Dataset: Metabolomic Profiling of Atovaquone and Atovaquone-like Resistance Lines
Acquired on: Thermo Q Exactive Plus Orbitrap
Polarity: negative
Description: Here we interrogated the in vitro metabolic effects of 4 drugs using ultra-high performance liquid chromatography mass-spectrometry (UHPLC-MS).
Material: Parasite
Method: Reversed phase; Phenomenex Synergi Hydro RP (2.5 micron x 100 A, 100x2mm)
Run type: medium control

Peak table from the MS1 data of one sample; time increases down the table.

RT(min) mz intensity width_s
17.96 480.344 1.5e5 6
17.96 413.266 1.2e5 9
17.96 468.315 1.2e5 6
17.96 436.220 8.9e4 14
17.96 513.354 8.7e4 15
17.97 298.943 3.0e5 6
17.97 497.323 1.2e5 14
17.98 439.282 1.1e5 13
17.98 290.158 9.5e4 10
17.98 718.396 8.6e4 5
17.99 485.323 5.3e5 6
17.99 324.122 2.9e5 8
17.99 272.150 2.7e5 6
17.99 524.370 2.4e5 14
17.99 311.122 1.2e5 8
17.99 974.550 1.0e5 6
17.99 507.305 1.0e5 4
18.00 471.307 3.9e5 8
18.00 386.255 3.9e5 13
18.00 328.177 2.0e5 12
18.00 264.118 1.4e5 13
18.00 490.290 1.4e5 6
18.00 511.338 1.3e5 15
18.00 507.268 1.2e5 5
18.00 482.360 9.7e4 9
18.00 484.338 9.3e4 15
18.01 262.121 4.1e5 13
18.01 485.340 1.6e5 9
18.01 538.349 1.3e5 8
18.01 493.328 1.3e5 20
18.01 256.228 1.2e5 8
18.01 449.303 1.1e5 7
18.01 252.137 9.6e4 12
18.01 521.323 9.4e4 9
18.02 452.266 6.1e5 6
18.02 274.166 3.6e5 8
18.03 331.173 6.2e5 13
18.03 294.171 3.1e5 9
18.03 470.323 2.5e5 11
18.03 533.393 1.8e5 8
